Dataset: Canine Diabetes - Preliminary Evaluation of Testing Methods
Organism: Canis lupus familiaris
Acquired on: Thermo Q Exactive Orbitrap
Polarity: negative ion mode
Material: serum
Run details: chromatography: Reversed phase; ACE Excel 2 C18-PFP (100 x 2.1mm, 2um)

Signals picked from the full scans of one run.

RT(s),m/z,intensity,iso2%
486,226.0697,3.0e5,-
486,230.9967,1.7e5,-
486,164.1023,9.5e4,-
486,167.0386,8.6e4,-
486,216.0408,9.3e4,-
486,431.1722,2.9e5,-
486,345.0403,2.9e5,-
486,251.0591,2.5e5,34
486,351.0571,2.2e5,-
486,261.0879,1.7e5,-
486,234.1168,1.5e5,-
486,127.0765,1.1e5,-
486,286.0888,1.1e5,-
486,413.0278,8.9e4,-
487,203.0020,1.9e5,-
487,171.0664,1.3e5,-
487,180.0666,1.1e5,-
487,119.9470,1.0e5,-
487,361.0129,9.7e4,-
487,273.0409,8.9e4,-
487,230.9558,6.9e4,-
487,92.9276,7.5e4,-
488,197.9631,8.1e4,-
488,440.2514,1.8e5,-
489,135.0451,9.5e4,-
489,242.9966,1.4e5,-
489,201.1132,1.1e5,-
490,747.3679,1.0e5,11
491,745.8422,2.0e5,-
491,297.0614,6.0e5,2
491,321.1553,7.0e4,-
491,306.1016,1.4e5,-
491,175.0248,8.5e4,-
491,365.0488,7.2e4,-
492,185.0278,1.6e5,-
492,92.0250,1.6e5,-
493,215.0922,9.6e4,-
493,234.1169,1.4e5,-
493,180.9731,4.7e5,-
494,296.9072,2.8e5,103
494,370.0430,7.5e4,-
494,130.0874,5.0e5,-
494,302.0556,3.0e5,-
494,230.0563,2.4e5,-
494,208.0745,1.5e5,32
494,345.2028,7.1e4,-
494,232.1169,1.9e5,-
494,308.0727,1.6e5,-
494,232.0532,7.2e4,-
495,273.0074,4.6e5,4
495,133.9680,1.7e5,-
495,145.0870,9.7e4,-
495,299.0205,2.2e5,-
495,279.9895,2.2e5,-
495,79.9566,8.2e4,-
495,261.1240,7.4e4,-
496,158.0822,5.2e5,-
496,250.0251,1.4e5,29
496,93.0075,9.3e4,-
496,260.0538,6.6e5,-
496,322.0243,1.6e5,-
496,74.0239,1.2e5,-
496,228.0433,1.1e5,31
496,328.0413,8.4e4,-
497,230.9968,2.1e5,-
497,250.0720,2.1e5,-
498,92.0250,1.6e5,-
498,230.1031,1.3e5,-
499,332.1251,1.6e5,-
499,171.0664,8.1e4,-
499,151.0401,7.5e4,-
499,240.9812,7.1e4,-
500,288.0989,2.1e5,-
500,247.1186,1.7e5,-
500,327.0655,2.5e5,-
501,202.1085,8.0e4,-
501,232.9145,1.0e5,-
501,203.0019,7.1e4,-
502,213.9638,1.7e5,-
503,308.1172,2.3e5,-
505,203.0827,9.7e4,-
505,209.0455,7.5e4,-
506,202.1085,1.4e5,-
506,217.1079,1.1e5,-
506,129.9758,1.0e5,-
506,207.0773,1.1e5,-
506,302.1145,4.6e5,-
507,243.9742,6.3e5,9
507,187.0071,9.9e4,-
507,75.0266,3.5e5,5
507,334.0277,2.8e5,4
507,262.0284,2.4e5,40
507,340.0446,1.6e5,-
507,220.0648,1.2e5,-
507,84.0449,1.8e5,-
507,240.0468,1.0e5,-
507,409.1468,8.9e4,-
507,402.0151,8.2e4,-
507,431.1288,7.6e4,-
507,221.9559,1.1e5,-
507,223.9538,9.9e4,-
508,279.0178,2.7e5,5
508,314.8828,2.3e5,7
508,320.1170,9.7e4,-
508,93.0075,1.0e5,-
509,336.0522,3.0e5,4
509,230.0127,2.2e5,5
509,326.0231,7.0e4,-
509,398.0224,6.8e4,-
509,252.0331,8.4e4,-
510,233.0430,3.8e5,-
510,295.0131,9.6e4,-
510,223.0142,9.2e4,-
510,203.0829,7.0e4,-
510,361.2231,1.5e5,-
510,172.0979,1.6e5,-
510,71.0129,8.4e4,-
510,168.8361,7.6e4,-
510,164.8360,6.3e5,-
510,158.8467,1.3e5,-
510,172.8304,7.0e4,-
511,316.0347,6.3e5,-
511,384.0224,2.2e5,-
511,549.1249,6.9e4,-
511,487.1545,5.8e5,5
511,114.0194,4.7e5,-
511,290.0410,4.6e5,30
511,322.0517,4.1e5,-
511,257.9341,1.6e5,-
511,362.0404,1.5e5,-
511,71.0131,1.3e5,-
511,509.1357,1.0e5,-
511,312.0237,8.4e4,-
511,241.9616,7.1e4,-
511,306.0065,7.0e4,-
511,170.8334,1.1e5,-
512,170.8709,2.0e5,-
512,172.8679,1.3e5,-
512,126.8811,1.2e5,-
512,184.0979,8.2e4,-
512,128.8781,7.2e4,-
512,309.1008,9.3e4,-
512,145.0870,8.4e4,-
513,107.0500,1.7e5,-
513,219.0273,6.9e4,-
513,257.0342,9.8e4,-
514,195.0637,3.5e5,-
514,237.0435,9.8e4,26
515,175.0974,1.0e5,-
515,166.9243,2.1e5,-
516,344.8932,3.7e5,5
516,283.1185,1.2e5,-
516,317.0752,9.6e4,-
516,232.0283,3.3e5,4
516,336.0724,1.3e5,-
516,190.0510,8.6e4,-
517,104.9537,2.0e5,-
517,347.1345,1.1e5,-
518,92.9276,7.3e4,-
518,361.2231,2.3e5,3
518,88.0036,1.3e5,-
519,98.0244,9.4e4,-
519,344.0806,6.8e4,-
520,260.0538,1.1e5,-
520,254.9944,1.3e5,-
520,88.0036,1.3e5,-
521,320.1171,7.8e4,-
521,164.9272,6.4e5,-
522,346.0964,1.6e5,-
522,194.0820,8.4e4,-
522,145.0869,7.4e4,-
523,361.2231,5.7e5,3
523,226.0179,2.8e5,5
523,193.0352,1.3e5,-
523,185.0818,4.8e5,-
523,172.0405,1.7e5,-
523,190.0510,2.3e5,-
524,233.0429,1.2e5,-
524,217.1080,1.2e5,-
524,183.0663,8.4e4,-
525,182.9885,3.3e5,-
525,286.0002,1.1e5,-
526,330.9804,2.5e5,5
526,96.9592,2.3e5,-
526,258.9811,2.0e5,38
526,336.9973,1.5e5,-
526,79.9565,1.3e5,-
526,228.9937,8.6e4,-
526,175.9594,1.8e5,-
526,185.0720,1.7e5,-
526,274.0696,1.7e5,-
527,375.1294,1.1e5,-
527,530.2792,7.6e4,-
528,242.9433,6.2e5,-
528,151.0396,1.1e5,-
530,204.0664,1.4e5,-
531,192.0666,8.4e4,-
532,200.1291,2.0e5,-
532,119.9470,1.2e5,-
532,207.0120,1.0e5,-
